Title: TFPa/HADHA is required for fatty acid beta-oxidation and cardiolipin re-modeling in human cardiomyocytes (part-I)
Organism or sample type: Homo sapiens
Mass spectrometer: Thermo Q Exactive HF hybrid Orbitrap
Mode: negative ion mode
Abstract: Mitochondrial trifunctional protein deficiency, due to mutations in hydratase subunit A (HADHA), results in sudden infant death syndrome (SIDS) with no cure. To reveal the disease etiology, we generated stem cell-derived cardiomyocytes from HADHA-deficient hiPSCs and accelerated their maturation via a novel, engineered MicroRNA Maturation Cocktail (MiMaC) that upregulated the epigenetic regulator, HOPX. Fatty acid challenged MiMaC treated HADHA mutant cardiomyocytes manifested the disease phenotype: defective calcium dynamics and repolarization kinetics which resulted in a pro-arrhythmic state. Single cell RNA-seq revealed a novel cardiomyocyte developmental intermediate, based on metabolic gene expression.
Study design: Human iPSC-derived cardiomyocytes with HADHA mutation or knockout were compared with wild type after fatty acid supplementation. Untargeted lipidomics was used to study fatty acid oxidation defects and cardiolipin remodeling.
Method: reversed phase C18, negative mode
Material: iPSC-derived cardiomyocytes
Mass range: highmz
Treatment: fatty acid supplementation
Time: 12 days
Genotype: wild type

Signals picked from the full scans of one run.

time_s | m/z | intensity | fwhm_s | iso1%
337 | 1638.0641 | 2.3e4 | 4 | 121
337 | 1541.1452 | 1.7e4 | 2 | -
337 | 1531.1339 | 2.6e4 | 2 | -
337 | 1582.0810 | 9.3e4 | 3 | 98
337 | 1566.0999 | 9.0e4 | 3 | -
337 | 1515.1138 | 4.6e4 | 4 | -
337 | 1607.1023 | 3.2e4 | 5 | -
337 | 1524.0985 | 2.0e4 | 2 | -
338 | 1508.0618 | 9.5e4 | 3 | 94
338 | 1567.1077 | 7.6e4 | 3 | -
338 | 1572.2025 | 4.1e4 | 2 | -
338 | 1590.1808 | 3.6e4 | 3 | -
338 | 1606.0964 | 3.5e4 | 4 | -
338 | 1480.1357 | 2.5e4 | 2 | 84
338 | 1434.0909 | 2.3e4 | 3 | 113
338 | 1660.1541 | 2.2e4 | 2 | -
338 | 1543.0964 | 8.2e4 | 4 | -
338 | 1645.1649 | 3.5e4 | 2 | -
338 | 1490.1084 | 3.4e4 | 2 | -
338 | 1620.1500 | 3.4e4 | 3 | 75
338 | 1531.1501 | 2.6e4 | 2 | -
338 | 1523.1514 | 2.5e4 | 2 | -
338 | 1640.2135 | 1.7e4 | 3 | 92
338 | 1596.1105 | 1.7e4 | 2 | 86
338 | 1613.1738 | 1.7e4 | 3 | -
339 | 1629.1765 | 3.2e4 | 2 | 73
339 | 1369.8096 | 3.2e4 | 2 | 99
339 | 1550.0962 | 2.7e4 | 2 | 121
339 | 1466.0749 | 1.8e4 | 2 | -
339 | 1393.8564 | 1.3e5 | 3 | 82
339 | 1577.1298 | 9.3e4 | 3 | -
339 | 1568.1204 | 8.3e4 | 4 | 97
339 | 1592.1337 | 5.5e4 | 3 | 106
339 | 1618.1427 | 3.6e4 | 2 | 89
339 | 1490.1339 | 3.6e4 | 1 | 51
339 | 1379.8400 | 3.4e4 | 3 | 83
339 | 1475.0587 | 2.6e4 | 3 | -
339 | 1587.1694 | 2.4e4 | 1 | -
339 | 1598.0758 | 2.2e4 | 2 | 88
339 | 1614.1959 | 2.1e4 | 4 | -
339 | 1602.0597 | 2.0e4 | 4 | 62
339 | 1389.0743 | 2.0e4 | 4 | 101
339 | 1590.0922 | 2.0e4 | 1 | 112
339 | 1454.0687 | 1.7e4 | 2 | -
340 | 1606.0786 | 3.1e4 | 2 | -
340 | 1576.1256 | 9.3e4 | 3 | -
340 | 1363.9471 | 3.9e4 | 4 | -
340 | 1500.0943 | 3.0e4 | 8 | -
340 | 1600.0611 | 3.8e4 | 4 | -
340 | 1592.0546 | 2.2e4 | 2 | 77
340 | 1533.1666 | 2.0e4 | 1 | -
341 | 1397.0829 | 1.0e5 | 4 | 91
341 | 1249.8635 | 4.6e4 | 4 | 101
341 | 1500.0736 | 3.9e4 | 3 | 98
341 | 1274.8839 | 3.7e4 | 3 | 72
341 | 1279.8269 | 3.0e4 | 4 | 78
341 | 1321.8939 | 2.1e4 | 4 | -
341 | 1601.0640 | 4.0e4 | 4 | -
341 | 1501.8687 | 3.9e4 | 3 | -
341 | 1502.3209 | 3.8e4 | 3 | -
341 | 1364.9501 | 3.7e4 | 4 | -
341 | 1450.0600 | 1.8e4 | 3 | -
341 | 1253.0531 | 1.7e4 | 3 | -
342 | 1596.1688 | 3.9e4 | 9 | -
342 | 1287.8935 | 3.2e4 | 2 | -
342 | 1365.9512 | 1.9e4 | 5 | -
342 | 1303.0659 | 1.2e5 | 3 | 74
342 | 1311.0699 | 5.4e4 | 3 | 102
342 | 1582.1699 | 3.3e4 | 3 | 65
342 | 1322.9016 | 1.7e4 | 3 | -
342 | 1572.1786 | 1.3e5 | 5 | 74
342 | 1444.1138 | 6.5e4 | 3 | -
342 | 1499.1817 | 5.6e4 | 1 | -
342 | 1614.2123 | 5.3e4 | 3 | 97
342 | 1597.1974 | 4.2e4 | 4 | -
342 | 1646.1546 | 4.0e4 | 5 | -
342 | 1626.1399 | 3.5e4 | 3 | 95
342 | 1586.1620 | 3.5e4 | 4 | 101
342 | 1575.1846 | 3.4e4 | 6 | -
342 | 1490.1360 | 3.0e4 | 2 | -
342 | 1499.0682 | 2.9e4 | 2 | -
342 | 1636.1537 | 2.0e4 | 2 | -
342 | 1330.0838 | 2.0e4 | 1 | -
342 | 1320.0823 | 1.9e4 | 1 | 40
342 | 1638.1663 | 1.8e4 | 3 | -
343 | 1508.1558 | 2.4e4 | 3 | 104
343 | 1665.2262 | 5.6e4 | 3 | 80
343 | 1484.1718 | 3.4e4 | 3 | 67
343 | 1600.1869 | 3.3e4 | 2 | 87
343 | 1317.0912 | 3.3e4 | 4 | -
343 | 1630.1371 | 3.1e4 | 3 | -
343 | 1637.1577 | 1.8e4 | 2 | -
343 | 1644.1517 | 6.4e4 | 3 | 101
343 | 1577.2082 | 5.5e4 | 3 | -
343 | 1558.1763 | 3.9e4 | 3 | 87
343 | 1650.2082 | 3.2e4 | 3 | 88
343 | 1591.2060 | 1.2e5 | 4 | -
343 | 1550.0906 | 5.9e4 | 4 | -
344 | 1570.1548 | 1.2e5 | 4 | -
344 | 1489.1312 | 1.2e5 | 8 | -
